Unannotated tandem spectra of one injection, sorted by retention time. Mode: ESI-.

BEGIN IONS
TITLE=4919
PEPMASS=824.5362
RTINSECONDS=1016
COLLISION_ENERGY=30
63.9879 8
85.8866 10
95.9241 9
168.0417 11
283.2431 46
292.7377 10
293.0097 12
327.2344 100
464.3155 21
555.8920 10
774.5400 62
END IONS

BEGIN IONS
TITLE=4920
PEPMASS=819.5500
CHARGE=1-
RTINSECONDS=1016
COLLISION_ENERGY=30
61.9881 100
188.8988 2
279.2332 5
281.2490 4
282.2494 3
422.2732 2
431.3566 3
761.8362 3
END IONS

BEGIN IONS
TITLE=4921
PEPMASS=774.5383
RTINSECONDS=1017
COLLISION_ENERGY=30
59.0134 8
78.9590 84
140.0025 8
145.9510 8
168.0430 100
232.0375 7
283.2432 31
327.2318 37
437.0688 9
713.5536 10
714.5629 89
END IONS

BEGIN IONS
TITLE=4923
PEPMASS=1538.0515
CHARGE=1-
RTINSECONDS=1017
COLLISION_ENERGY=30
68.9935 3
79.5517 3
80.3035 4
91.8049 4
91.8098 8
127.6283 3
152.9955 6
255.2328 27
281.2490 100
282.2528 22
369.1650 4
747.5153 18
748.5197 8
823.7023 4
1166.0352 5
END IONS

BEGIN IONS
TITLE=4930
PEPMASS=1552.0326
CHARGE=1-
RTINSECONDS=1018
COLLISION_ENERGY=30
58.1875 5
59.7095 4
61.0863 4
61.5925 4
77.9526 4
78.9591 6
81.9171 4
82.9713 5
84.1781 4
91.8055 33
91.8118 10
140.0116 22
157.6952 6
205.3131 5
255.2330 82
279.2325 9
281.2480 64
283.2420 48
327.2328 100
380.9073 5
452.2772 8
504.8713 5
537.9580 6
656.2028 6
762.5027 46
788.5145 21
1522.4780 7
END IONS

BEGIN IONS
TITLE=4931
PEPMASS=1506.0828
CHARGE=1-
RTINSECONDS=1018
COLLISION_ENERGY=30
61.7592 3
74.1496 3
81.2795 3
91.8098 19
100.5069 3
152.9960 7
176.5024 3
193.9860 4
222.2645 4
227.0322 3
255.2335 38
256.2358 6
281.2196 5
281.2488 100
282.2513 26
330.0686 3
555.1353 3
683.7430 4
747.5153 22
748.5172 18
783.3880 3
788.2753 3
END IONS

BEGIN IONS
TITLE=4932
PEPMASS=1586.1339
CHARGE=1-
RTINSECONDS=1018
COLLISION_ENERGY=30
56.2130 3
62.5947 3
62.7849 3
79.7256 3
91.8060 9
103.8615 3
124.7443 4
131.9367 4
151.2089 4
180.1332 4
192.8466 4
255.2327 46
279.2045 6
279.2328 100
281.2485 53
340.3459 4
349.6845 4
570.5013 5
742.5309 20
768.5512 17
965.5814 5
1305.2441 4
END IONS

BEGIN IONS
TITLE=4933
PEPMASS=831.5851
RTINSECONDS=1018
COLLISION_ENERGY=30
78.9590 6
125.9169 4
255.2332 9
279.2336 39
280.2365 45
281.2477 80
282.2517 100
283.2547 46
327.2307 7
331.0847 5
350.3336 5
582.6223 5
770.5657 7
771.5582 29
END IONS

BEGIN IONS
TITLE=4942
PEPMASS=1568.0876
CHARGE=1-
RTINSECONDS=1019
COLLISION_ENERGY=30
52.0180 3
54.1513 3
57.6758 4
61.8305 3
63.3181 4
63.8017 4
78.9590 25
91.8037 5
91.8091 18
92.6896 4
103.2020 4
107.1243 4
123.0902 7
128.3652 4
152.9958 49
178.8858 4
179.7075 4
183.0072 5
283.2643 100
303.2332 24
419.2557 28
437.2672 9
476.9114 6
655.5646 5
723.4932 28
810.5283 8
832.8144 6
964.1634 6
1503.8984 5
END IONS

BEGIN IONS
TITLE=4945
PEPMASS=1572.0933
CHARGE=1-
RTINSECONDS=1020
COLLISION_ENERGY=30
91.8067 36
92.1210 7
98.2037 7
273.3290 8
281.2483 100
283.2433 18
327.2338 56
333.6687 9
445.0876 8
641.1012 9
788.5216 42
1248.4340 12
END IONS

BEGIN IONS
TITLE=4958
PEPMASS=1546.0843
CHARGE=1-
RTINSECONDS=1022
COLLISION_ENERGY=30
56.9511 2
59.0134 2
63.3257 2
71.6951 2
78.9591 4
84.4617 2
91.8085 6
124.2321 3
127.0764 3
136.5543 3
140.0119 17
196.0382 11
218.7977 3
229.1953 4
255.2333 13
281.2488 100
283.2428 31
327.2329 72
447.7788 3
478.2913 5
788.4089 4
788.5257 53
789.5147 5
867.7025 4
988.5951 4
1464.2682 3
END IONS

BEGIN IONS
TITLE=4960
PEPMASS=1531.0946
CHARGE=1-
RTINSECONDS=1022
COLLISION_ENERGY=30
54.2600 3
60.0022 3
62.3507 3
64.7639 3
65.8208 3
80.0827 3
84.2046 3
91.1386 3
91.8079 22
106.5649 3
112.1006 4
114.7012 3
124.4341 3
124.5947 3
130.6508 3
152.9959 6
255.2336 36
281.2485 100
302.8033 3
332.4263 4
603.5943 4
747.5176 32
820.4886 5
1189.1123 5
1265.4301 4
END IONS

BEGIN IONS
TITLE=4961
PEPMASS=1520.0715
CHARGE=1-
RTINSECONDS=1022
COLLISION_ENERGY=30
66.7456 11
75.5432 11
81.8896 11
91.8068 28
94.8587 13
121.4479 10
144.7827 14
167.5152 15
198.5975 14
202.2538 12
209.1438 12
241.2524 13
255.2327 100
283.2431 17
327.2336 51
366.9359 14
420.3792 14
655.5387 16
708.8989 15
762.5059 47
807.4286 15
869.8229 16
976.5093 15
978.4797 14
1075.3098 15
END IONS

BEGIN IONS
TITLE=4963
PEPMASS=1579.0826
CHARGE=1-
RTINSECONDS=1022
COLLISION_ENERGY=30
51.0594 8
59.0134 10
61.6742 8
84.5238 11
89.0904 9
95.9001 10
101.3648 9
105.0971 9
122.8882 10
125.4973 11
178.5235 11
193.7810 11
229.1954 14
269.6022 11
281.2477 100
282.2526 14
283.2441 17
284.2479 10
327.2325 57
328.2363 16
546.2497 13
623.3098 11
774.2294 12
788.5203 25
789.5262 24
802.4775 12
802.6394 11
921.1608 12
937.3950 14
1070.0117 12
1469.8104 13
END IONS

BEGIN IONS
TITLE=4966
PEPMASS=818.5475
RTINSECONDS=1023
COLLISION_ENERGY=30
61.9879 15
78.9589 3
82.8966 2
119.0261 2
168.0433 4
279.2041 4
279.2328 77
281.2487 100
281.2798 3
506.3209 3
614.1925 2
768.5596 18
END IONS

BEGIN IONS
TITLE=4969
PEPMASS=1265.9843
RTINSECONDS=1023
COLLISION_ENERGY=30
188.8957 64
274.3443 82
582.8606 99
1207.4868 100
END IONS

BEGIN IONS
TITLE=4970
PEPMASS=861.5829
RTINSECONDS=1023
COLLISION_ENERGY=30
78.9590 25
96.9693 7
152.9959 21
223.0014 13
241.0119 56
259.0234 4
279.2330 95
283.2644 100
297.0384 6
327.2347 4
419.2570 12
581.3099 9
END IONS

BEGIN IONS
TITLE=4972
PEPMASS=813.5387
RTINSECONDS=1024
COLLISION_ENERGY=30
55.9858 5
78.9589 47
96.9693 6
152.1706 5
152.9957 80
153.9997 9
155.0009 13
283.2640 81
284.2677 100
285.2710 67
286.2743 12
303.2305 9
304.2345 12
307.2620 6
420.2558 10
421.2615 9
438.2788 7
476.0348 7
588.7679 6
725.5033 9
726.5069 45
806.7322 7
813.5297 7
END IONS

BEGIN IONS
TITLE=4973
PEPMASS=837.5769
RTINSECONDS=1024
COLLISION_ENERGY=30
78.9590 42
96.9695 6
152.9958 62
153.9993 5
283.2647 100
284.2682 59
284.2978 3
309.2812 6
310.2841 2
327.2332 6
328.2361 8
329.2469 20
330.2513 14
419.2561 15
420.2621 9
437.2673 5
438.2693 6
467.3251 2
750.5165 32
776.5494 2
777.5530 9
END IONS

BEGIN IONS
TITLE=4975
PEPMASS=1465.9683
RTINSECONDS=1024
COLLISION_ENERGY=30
50.9327 52
50.9897 63
60.0862 54
110.8714 61
289.3089 65
729.0239 70
768.7749 79
1120.1017 100
1308.6587 80
END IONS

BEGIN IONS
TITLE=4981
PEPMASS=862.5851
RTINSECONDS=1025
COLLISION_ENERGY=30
78.9590 36
96.9694 12
152.9958 39
223.0011 20
240.9876 3
241.0119 75
242.0149 12
259.0229 6
279.2331 86
280.2364 53
283.2643 100
284.2679 58
297.0389 7
327.2341 5
419.2566 9
420.2621 8
581.3126 7
582.3149 8
END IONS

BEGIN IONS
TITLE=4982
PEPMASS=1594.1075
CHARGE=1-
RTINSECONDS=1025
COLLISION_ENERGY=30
75.6589 4
78.9589 12
79.2209 4
83.5148 4
91.8055 7
91.8102 9
91.8840 4
151.5479 5
152.9956 40
276.3854 5
278.7442 5
279.2337 24
283.2644 100
303.2338 6
327.2335 6
419.2565 11
497.3185 5
575.6101 6
723.5004 9
810.5242 8
END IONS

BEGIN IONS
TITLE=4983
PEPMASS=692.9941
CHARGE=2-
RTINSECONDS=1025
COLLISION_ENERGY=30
52.4458 11
55.3645 11
65.0240 11
82.3433 11
91.8080 45
132.5419 14
141.6433 17
180.6316 13
303.2314 30
334.1452 14
354.7656 50
366.7975 13
383.0714 16
396.8115 22
422.8690 14
438.8629 29
466.8556 16
480.9038 100
568.9579 84
793.7661 16
END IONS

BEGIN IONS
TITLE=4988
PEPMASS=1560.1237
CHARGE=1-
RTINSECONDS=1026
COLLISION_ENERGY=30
78.9590 3
91.8058 7
91.8110 3
152.9961 9
255.2328 33
279.2328 100
279.2640 2
283.2642 10
303.8730 2
480.3102 3
742.5394 26
END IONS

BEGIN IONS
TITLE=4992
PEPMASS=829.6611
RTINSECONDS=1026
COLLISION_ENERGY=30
78.9590 6
168.0432 7
224.0691 4
279.2330 89
280.2364 58
281.2486 100
282.2520 72
769.5585 44
END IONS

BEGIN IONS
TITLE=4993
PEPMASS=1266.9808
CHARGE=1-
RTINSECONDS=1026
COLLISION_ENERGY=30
54.7531 18
55.5515 20
87.4523 22
91.8067 100
108.8019 22
116.3195 22
134.5276 21
233.8922 24
772.9573 28
855.2307 28
END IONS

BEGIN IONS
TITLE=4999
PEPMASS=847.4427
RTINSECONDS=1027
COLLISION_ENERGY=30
61.9881 100
78.9591 24
86.9787 12
137.8499 12
157.1117 16
158.8518 14
255.2329 50
336.6910 16
529.8060 18
557.2350 20
END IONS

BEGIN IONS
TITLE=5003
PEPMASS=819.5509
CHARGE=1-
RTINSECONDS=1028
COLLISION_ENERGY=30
61.9881 100
78.9589 7
279.2329 89
280.2362 38
281.2487 91
282.2527 44
301.7645 4
304.9187 5
445.0194 5
573.5584 4
576.4996 4
769.5603 29
END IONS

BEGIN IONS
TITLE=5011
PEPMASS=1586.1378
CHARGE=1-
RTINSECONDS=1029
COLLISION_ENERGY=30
51.5011 2
61.1382 2
81.2428 3
91.8077 21
97.9888 2
100.1631 2
187.9772 3
221.9507 3
255.2336 20
256.2376 5
279.2328 100
279.2604 5
280.2361 21
281.2485 42
282.2529 6
321.1432 3
370.4425 3
577.4225 3
582.1711 3
635.4998 3
663.4385 4
742.5352 18
768.5505 14
769.5464 5
END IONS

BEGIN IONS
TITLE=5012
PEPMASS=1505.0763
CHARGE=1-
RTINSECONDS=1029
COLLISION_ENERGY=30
50.8488 3
51.2539 3
75.3415 3
90.6879 3
91.8075 12
101.6412 3
106.6976 3
127.0230 3
133.1104 3
138.1313 3
152.9958 6
174.4438 4
255.2327 30
259.8813 3
281.2486 100
306.3961 3
366.6082 4
535.7855 4
747.5184 28
1209.2507 4
END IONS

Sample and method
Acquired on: Thermo Q Exactive Orbitrap
Method: negative mode
Run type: pooled QC
Run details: treatment: Control Diet; genotype: WT; material: Heart; sample source: Heart
Title: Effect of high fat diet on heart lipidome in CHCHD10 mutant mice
